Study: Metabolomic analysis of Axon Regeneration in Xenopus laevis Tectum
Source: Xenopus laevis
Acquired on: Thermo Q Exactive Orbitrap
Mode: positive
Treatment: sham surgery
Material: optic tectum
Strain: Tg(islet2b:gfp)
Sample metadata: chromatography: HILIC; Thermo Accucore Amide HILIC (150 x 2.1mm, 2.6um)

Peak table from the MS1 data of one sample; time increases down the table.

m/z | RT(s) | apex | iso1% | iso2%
675.3253 | 123 | 1.1e5 | 36 | 35
338.2596 | 123 | 1.1e5 | 28 | 34
472.3618 | 123 | 1.1e5 | 21 | -
114.1277 | 123 | 1.1e5 | - | -
374.3405 | 123 | 1.0e5 | 27 | -
631.2990 | 123 | 1.0e5 | 45 | 45
543.2470 | 123 | 1.0e5 | 37 | 36
786.4741 | 123 | 1.0e5 | 49 | 31
437.2343 | 123 | 1.0e5 | - | -
97.0399 | 123 | 9.8e4 | - | -
537.3381 | 123 | 9.8e4 | - | -
127.1228 | 123 | 9.6e4 | - | -
285.3271 | 123 | 9.5e4 | 21 | -
90.0917 | 123 | 9.4e4 | - | -
155.1441 | 123 | 9.3e4 | - | -
195.1487 | 123 | 9.2e4 | - | -
356.3148 | 123 | 9.2e4 | - | -
312.3615 | 123 | 9.2e4 | - | -
129.1384 | 123 | 9.2e4 | - | -
94.0655 | 123 | 8.8e4 | - | -
516.3878 | 123 | 8.7e4 | 25 | -
434.2654 | 123 | 8.5e4 | 32 | 35
91.0544 | 123 | 8.4e4 | - | -
685.3903 | 123 | 8.4e4 | - | -
400.3044 | 123 | 8.4e4 | 28 | -
81.9883 | 123 | 8.3e4 | - | -
313.1974 | 123 | 8.2e4 | - | -
449.2858 | 123 | 8.2e4 | - | -
527.2730 | 123 | 8.2e4 | 15 | 31
121.9743 | 123 | 8.0e4 | - | -
158.1535 | 123 | 7.9e4 | - | -
88.0761 | 123 | 7.6e4 | - | -
370.3668 | 123 | 7.5e4 | - | -
440.4083 | 123 | 7.4e4 | 30 | -
331.2079 | 123 | 7.4e4 | - | -
302.2834 | 123 | 7.3e4 | - | -
550.3490 | 123 | 7.2e4 | - | -
330.3143 | 123 | 7.1e4 | - | -
106.0653 | 123 | 7.1e4 | - | -
160.1328 | 123 | 7.1e4 | - | -
506.3230 | 123 | 7.0e4 | 40 | 41
581.3643 | 123 | 6.7e4 | - | -
719.3512 | 123 | 6.7e4 | - | -
508.5801 | 123 | 6.6e4 | - | -
272.2939 | 123 | 6.5e4 | - | -
482.4035 | 123 | 6.3e4 | - | -
526.4296 | 123 | 6.3e4 | - | -
387.0858 | 123 | 6.2e4 | - | -
108.0809 | 123 | 6.2e4 | - | -
228.2316 | 123 | 6.2e4 | - | -
71.0820 | 123 | 6.2e4 | - | -
763.3774 | 123 | 6.2e4 | - | -
483.2468 | 123 | 6.1e4 | - | -
416.2839 | 124 | 1.2e5 | - | -
460.3099 | 124 | 8.0e4 | - | -
594.3747 | 124 | 7.3e4 | - | -
504.3360 | 124 | 6.4e4 | - | -
560.4138 | 124 | 6.2e4 | - | -
87.1002 | 134 | 1.0e6 | - | -
103.0949 | 134 | 3.9e5 | - | -
101.1076 | 134 | 1.9e5 | - | -
81.9883 | 134 | 1.7e5 | - | -
119.1179 | 134 | 1.5e5 | - | -
543.2468 | 134 | 1.4e5 | - | -
685.3907 | 134 | 1.4e5 | - | -
90.9770 | 134 | 1.2e5 | - | -
354.1475 | 134 | 1.1e5 | - | -
160.1329 | 134 | 9.7e4 | - | -
233.0780 | 134 | 9.6e4 | - | -
264.0914 | 134 | 9.4e4 | - | -
449.2859 | 134 | 9.0e4 | - | -
119.0854 | 134 | 8.8e4 | - | -
763.3780 | 134 | 8.8e4 | - | -
279.0834 | 134 | 8.6e4 | - | -
172.9794 | 134 | 7.2e4 | - | -
589.2703 | 134 | 6.9e4 | - | -
387.0860 | 134 | 6.8e4 | - | -
787.4772 | 134 | 6.7e4 | - | -
743.4509 | 134 | 6.5e4 | - | -
729.4163 | 134 | 6.4e4 | - | -
700.4181 | 134 | 6.3e4 | - | -
81.0452 | 136 | 8.1e5 | - | -
350.3254 | 136 | 6.8e4 | - | -
121.0161 | 139 | 1.1e5 | - | -
424.3616 | 139 | 9.3e4 | - | -
362.3041 | 139 | 7.7e4 | - | -
214.0055 | 139 | 7.4e4 | - | -
378.1969 | 139 | 6.2e4 | - | -
90.0919 | 140 | 9.9e5 | - | -
200.2370 | 140 | 9.8e5 | - | -
472.3624 | 140 | 9.7e5 | - | -
71.0821 | 140 | 9.5e5 | - | -
541.2613 | 140 | 9.4e5 | - | -
254.2838 | 140 | 9.3e5 | - | -
449.2866 | 140 | 9.3e5 | - | -
336.2736 | 140 | 8.9e5 | - | -
333.3299 | 140 | 8.8e5 | - | -
483.2476 | 140 | 8.7e5 | - | -
729.4177 | 140 | 8.6e5 | - | -
240.9668 | 140 | 8.6e5 | - | -
146.0187 | 140 | 8.6e5 | - | -
393.2852 | 140 | 8.4e5 | - | -
763.3786 | 140 | 8.1e5 | - | -
633.2965 | 140 | 7.9e5 | - | -
190.1072 | 140 | 7.8e5 | - | -
581.3656 | 140 | 7.7e5 | - | -
280.2996 | 140 | 7.7e5 | - | -
428.3364 | 140 | 7.6e5 | - | -
414.3356 | 140 | 7.6e5 | - | -
585.2874 | 140 | 7.4e5 | - | -
106.0866 | 140 | 7.4e5 | - | -
368.2886 | 140 | 7.3e5 | - | -
96.0642 | 140 | 7.1e5 | - | -
506.3236 | 140 | 7.0e5 | - | -
280.1905 | 140 | 6.9e5 | - | -
115.1231 | 140 | 6.8e5 | - | -
359.2217 | 140 | 6.7e5 | - | -
387.0865 | 140 | 6.7e5 | - | -
434.2660 | 140 | 6.6e5 | - | -
117.1025 | 140 | 6.6e5 | - | -
94.0656 | 140 | 6.6e5 | - | -
114.0664 | 140 | 6.5e5 | - | -
272.2580 | 140 | 6.4e5 | - | -
382.4399 | 140 | 6.3e5 | - | -
128.1434 | 140 | 6.2e5 | - | -
206.1021 | 140 | 6.1e5 | - | -
179.0636 | 140 | 6.0e5 | - | -
196.1442 | 140 | 5.9e5 | - | -
416.2846 | 140 | 5.9e5 | - | -
740.4621 | 140 | 5.8e5 | - | -
571.3004 | 140 | 5.8e5 | - | -
482.4042 | 140 | 5.7e5 | - | -
358.3309 | 140 | 5.6e5 | - | -
449.3479 | 140 | 5.6e5 | - | -
615.3258 | 140 | 5.3e5 | - | -
143.1177 | 140 | 5.3e5 | - | -
414.1468 | 140 | 5.0e5 | - | -
81.9884 | 140 | 4.9e5 | - | -
124.0826 | 140 | 4.8e5 | - | -
394.3231 | 140 | 4.7e5 | - | -
400.3052 | 140 | 4.6e5 | - | -
429.3721 | 140 | 4.6e5 | - | -
460.2680 | 140 | 4.5e5 | - | -
210.1333 | 140 | 4.5e5 | - | -
516.3881 | 140 | 4.5e5 | - | -
173.0782 | 140 | 4.4e5 | - | -
708.5099 | 140 | 4.1e5 | 22 | -
796.5395 | 140 | 4.0e5 | - | -
138.1220 | 140 | 4.0e5 | - | -
512.4152 | 140 | 3.9e5 | - | -
88.1124 | 143 | 9.7e5 | - | -
177.0878 | 143 | 8.0e5 | 7 | -
87.7084 | 143 | 3.3e5 | - | -
325.1535 | 143 | 3.3e5 | - | -
87.7120 | 143 | 3.2e5 | - | -
87.7092 | 143 | 2.7e5 | - | -
87.7137 | 143 | 2.3e5 | - | -
87.7128 | 143 | 2.1e5 | - | -
87.7108 | 143 | 1.9e5 | - | -
774.6066 | 143 | 1.7e5 | - | -
87.7147 | 145 | 2.1e5 | - | -
91.8626 | 145 | 1.8e5 | - | -
347.1295 | 145 | 1.0e5 | - | -
87.7096 | 147 | 1.1e5 | - | -
138.1217 | 148 | 4.0e5 | - | -
124.0868 | 148 | 8.1e4 | - | -
789.4089 | 149 | 1.6e5 | - | -
116.0706 | 149 | 9.6e4 | - | -
224.1849 | 149 | 7.7e4 | - | -
87.7157 | 150 | 9.3e4 | - | -
95.0242 | 151 | 4.7e5 | - | -
789.4565 | 151 | 1.6e5 | - | -
179.1481 | 151 | 9.8e4 | - | -
299.3492 | 153 | 5.0e5 | - | -
620.4348 | 153 | 4.8e5 | - | -
369.3502 | 153 | 4.1e5 | - | -
708.5094 | 153 | 3.8e5 | - | -
336.2361 | 153 | 3.7e5 | - | -
760.5826 | 153 | 2.7e5 | - | -
576.4309 | 153 | 2.5e5 | - | -
328.2319 | 153 | 2.5e5 | - | -
340.3199 | 153 | 2.4e5 | - | -
285.3271 | 153 | 2.4e5 | - | -
316.3200 | 153 | 2.2e5 | - | -
536.6109 | 153 | 2.2e5 | - | -
789.4476 | 153 | 2.0e5 | - | -
420.3306 | 153 | 2.0e5 | - | -
389.2561 | 153 | 1.7e5 | - | -
87.1001 | 153 | 1.7e5 | - | -
732.5513 | 153 | 1.5e5 | - | -
217.1041 | 153 | 1.5e5 | - | -
101.1075 | 153 | 1.4e5 | - | -
472.3618 | 153 | 1.4e5 | - | -
382.4394 | 153 | 1.3e5 | - | -
96.0576 | 153 | 1.3e5 | - | -
314.3236 | 153 | 1.2e5 | - | -
652.4093 | 153 | 1.2e5 | - | -
508.5799 | 153 | 1.1e5 | - | -
92.9453 | 153 | 1.0e5 | - | -
524.3145 | 153 | 8.6e4 | - | -
106.0864 | 154 | 3.2e5 | - | -
122.0810 | 154 | 2.8e5 | - | -
164.0913 | 154 | 8.4e4 | - | -
86.0589 | 154 | 6.5e4 | - | -
776.5467 | 155 | 1.8e5 | - | -
223.1726 | 155 | 8.6e4 | - | -
268.2109 | 156 | 4.5e5 | - | -
272.0994 | 156 | 4.2e5 | - | -
120.0555 | 156 | 4.1e5 | - | -
460.2678 | 156 | 2.1e5 | - | -
599.3882 | 156 | 2.0e5 | - | -
340.3926 | 157 | 8.8e5 | - | -
286.3368 | 157 | 8.3e5 | - | -
270.3145 | 157 | 5.8e5 | - | -
115.1229 | 157 | 2.7e5 | - | -
864.5507 | 157 | 1.9e5 | - | -
111.0553 | 157 | 1.8e5 | - | -
196.2054 | 157 | 1.7e5 | - | -
320.2936 | 157 | 1.7e5 | - | -
129.1020 | 157 | 1.7e5 | - | -
608.3831 | 157 | 1.6e5 | - | -
349.3283 | 157 | 1.5e5 | - | -
92.9454 | 157 | 1.4e5 | - | -
327.3805 | 157 | 1.4e5 | - | -
432.2367 | 157 | 1.2e5 | - | -
840.5467 | 157 | 1.2e5 | - | -
91.0543 | 157 | 1.1e5 | - | -
167.0923 | 157 | 1.1e5 | - | -
295.0874 | 157 | 1.0e5 | - | -
123.0551 | 157 | 1.0e5 | - | -
393.2847 | 157 | 1.0e5 | - | -
322.1344 | 157 | 1.0e5 | - | -
306.3056 | 157 | 9.9e4 | - | -
220.0897 | 157 | 9.7e4 | - | -
390.3353 | 157 | 9.4e4 | - | -
244.1900 | 157 | 8.4e4 | - | -
399.2494 | 157 | 8.2e4 | - | -
368.2880 | 157 | 7.9e4 | - | -
86.1705 | 157 | 6.9e4 | - | -
272.2574 | 158 | 4.4e5 | 14 | -
789.4745 | 158 | 1.5e5 | - | -
134.0806 | 158 | 1.0e5 | - | -
87.7172 | 158 | 8.9e4 | - | -
87.7168 | 158 | 8.1e4 | - | -
305.1561 | 158 | 6.7e4 | - | -
198.0971 | 159 | 3.9e5 | - | -
810.5041 | 159 | 2.6e5 | - | -
284.3384 | 159 | 2.0e5 | - | -
746.5093 | 159 | 1.5e5 | - | -
752.5462 | 159 | 1.5e5 | - | -
350.3252 | 159 | 1.3e5 | - | -
259.2817 | 159 | 7.7e4 | - | -
183.1065 | 160 | 2.9e5 | - | -
159.0273 | 160 | 1.6e5 | - | -
772.5248 | 160 | 1.6e5 | - | -
330.1988 | 160 | 1.3e5 | - | -
866.5656 | 160 | 1.2e5 | - | -
740.4610 | 160 | 1.2e5 | - | -
99.0555 | 160 | 1.1e5 | - | -
137.0584 | 160 | 6.9e4 | - | -
183.1002 | 161 | 9.1e4 | - | -
155.1539 | 161 | 6.8e4 | - | -
751.5444 | 162 | 8.6e5 | - | -
146.1172 | 162 | 8.1e5 | - | -
282.3146 | 162 | 7.0e5 | 21 | -
69.0453 | 162 | 6.9e5 | - | -
299.3127 | 162 | 6.1e5 | 10 | -
320.2882 | 162 | 5.6e5 | - | -
476.3050 | 162 | 5.4e5 | 19 | -
312.3613 | 162 | 5.3e5 | 29 | -
348.3249 | 162 | 4.3e5 | - | -
118.1226 | 162 | 3.8e5 | - | -
813.5234 | 162 | 3.2e5 | 48 | -
362.3041 | 162 | 1.7e5 | - | -
811.5075 | 162 | 1.7e5 | - | -
840.5484 | 162 | 1.4e5 | 69 | -
296.2938 | 162 | 1.4e5 | - | -
343.3388 | 162 | 1.3e5 | - | -
388.2403 | 162 | 1.2e5 | - | -
272.2938 | 162 | 1.2e5 | - | -
86.0591 | 162 | 1.2e5 | - | -
214.2522 | 162 | 1.2e5 | - | -
330.3144 | 162 | 1.1e5 | - | -
160.0964 | 162 | 1.0e5 | - | -
356.3147 | 162 | 9.9e4 | - | -
723.5125 | 162 | 9.5e4 | - | -
747.5128 | 162 | 8.0e4 | - | -
328.3200 | 162 | 7.8e4 | - | -
139.0691 | 163 | 1.3e5 | - | -
213.1520 | 163 | 7.8e4 | - | -
87.7178 | 163 | 7.6e4 | - | -
152.0814 | 164 | 6.1e5 | - | -
77.0714 | 164 | 1.6e5 | - | -
680.4780 | 164 | 1.4e5 | - | -
86.0240 | 164 | 1.2e5 | - | -
789.4405 | 164 | 1.1e5 | - | -
457.2926 | 164 | 1.1e5 | - | -
322.2943 | 164 | 8.2e4 | - | -
309.2455 | 164 | 6.6e4 | - | -
838.5356 | 165 | 8.6e5 | 72 | 17
812.5201 | 165 | 6.1e5 | - | -
138.0424 | 165 | 3.3e5 | - | -
288.2887 | 165 | 3.1e5 | - | -
282.1902 | 165 | 2.8e5 | - | -
753.5607 | 165 | 2.5e5 | - | -
273.0833 | 165 | 2.1e5 | - | -
341.3960 | 165 | 1.7e5 | - | -
621.4382 | 165 | 1.3e5 | - | -
155.0689 | 165 | 1.2e5 | - | -
229.2713 | 165 | 1.0e5 | - | -
786.5042 | 165 | 9.6e4 | - | -
828.5132 | 165 | 9.3e4 | - | -
226.1278 | 165 | 8.6e4 | - | -
175.0012 | 165 | 8.5e4 | - | -
179.0688 | 165 | 8.5e4 | - | -
83.3924 | 165 | 8.2e4 | - | -
370.3668 | 165 | 7.7e4 | - | -
709.4904 | 165 | 7.6e4 | - | -
810.4677 | 165 | 7.4e4 | - | -
690.3739 | 165 | 7.2e4 | - | -
761.5859 | 165 | 6.3e4 | - | -
531.2893 | 166 | 2.6e5 | - | -
724.5254 | 166 | 2.4e5 | - | -
79.0295 | 166 | 2.3e5 | - | -
788.5199 | 166 | 2.0e5 | 43 | -
722.5094 | 166 | 1.5e5 | - | -
108.0683 | 166 | 1.2e5 | - | -
755.5755 | 166 | 8.6e4 | - | -
83.0565 | 167 | 3.7e5 | - | -
82.0421 | 167 | 1.4e5 | - | -
88.0601 | 167 | 9.5e4 | - | -
87.7177 | 167 | 7.1e4 | - | -
134.0808 | 168 | 2.1e5 | - | -
176.0912 | 168 | 8.7e4 | - | -
100.0395 | 169 | 3.2e5 | - | -
84.9456 | 169 | 1.1e5 | - | -
725.5284 | 169 | 1.1e5 | - | -
530.2859 | 170 | 7.6e5 | - | -
794.5568 | 170 | 3.4e5 | 25 | -
778.5715 | 170 | 1.5e5 | 68 | -
529.2737 | 170 | 1.0e5 | - | -
556.3017 | 170 | 9.2e4 | - | -
698.5097 | 170 | 7.3e4 | - | -
88.1717 | 170 | 6.5e4 | - | -
151.0961 | 171 | 8.0e4 | - | -
789.4882 | 171 | 6.2e4 | - | -
124.0823 | 172 | 5.1e5 | - | -
726.5413 | 172 | 2.4e5 | 51 | -
762.5045 | 172 | 2.3e5 | 48 | -
736.4889 | 172 | 8.0e4 | - | -
314.3407 | 172 | 6.9e4 | - | -
90.0552 | 172 | 6.8e4 | - | -
146.0808 | 172 | 6.7e4 | - | -
85.1697 | 172 | 6.2e4 | - | -
728.5566 | 173 | 6.4e5 | 46 | -
700.5254 | 173 | 5.7e5 | 37 | -
740.5206 | 173 | 5.0e5 | - | -
94.0654 | 173 | 4.1e5 | - | -
752.5575 | 173 | 4.0e5 | - | -
528.2703 | 173 | 2.8e5 | - | -
739.5077 | 173 | 2.1e5 | - | -
88.0603 | 173 | 1.5e5 | - | -
84.9457 | 173 | 1.1e5 | - | -
778.5722 | 173 | 1.0e5 | - | -
506.2861 | 173 | 1.0e5 | - | -
754.5723 | 173 | 8.8e4 | - | -
742.5263 | 173 | 7.7e4 | - | -
306.3056 | 173 | 6.2e4 | - | -
244.1900 | 173 | 6.1e4 | - | -
168.0763 | 174 | 8.4e4 | - | -
70.0656 | 174 | 8.2e4 | - | -
144.9817 | 179 | 3.6e5 | - | -
80.0499 | 181 | 5.5e5 | - | -
134.0808 | 181 | 2.1e5 | - | -
87.0556 | 181 | 1.8e5 | - | -
95.0589 | 181 | 1.1e5 | - | -
95.0242 | 182 | 7.4e5 | - | -
236.1499 | 182 | 2.5e5 | - | -
702.5418 | 182 | 2.1e5 | 49 | -
173.1069 | 182 | 9.8e4 | - | -
224.1849 | 182 | 8.4e4 | - | -
600.3914 | 182 | 8.2e4 | - | -
244.2628 | 182 | 7.4e4 | - | -
200.1640 | 182 | 6.4e4 | - | -
192.1225 | 182 | 6.4e4 | - | -
738.5045 | 183 | 4.7e5 | - | -
72.0813 | 183 | 4.6e5 | - | -
508.3017 | 183 | 4.0e5 | 31 | -
96.0558 | 183 | 3.7e5 | - | -
741.5236 | 183 | 2.4e5 | - | -
67.0296 | 183 | 1.6e5 | - | -
770.5572 | 183 | 1.6e5 | - | -
708.5090 | 183 | 1.3e5 | 35 | -
88.0603 | 183 | 1.1e5 | - | -
532.3018 | 183 | 1.0e5 | - | -
250.1039 | 183 | 9.7e4 | - | -
84.9457 | 183 | 9.2e4 | - | -
716.5200 | 183 | 9.2e4 | - | -
92.5080 | 183 | 7.4e4 | - | -
402.3564 | 183 | 7.4e4 | - | -
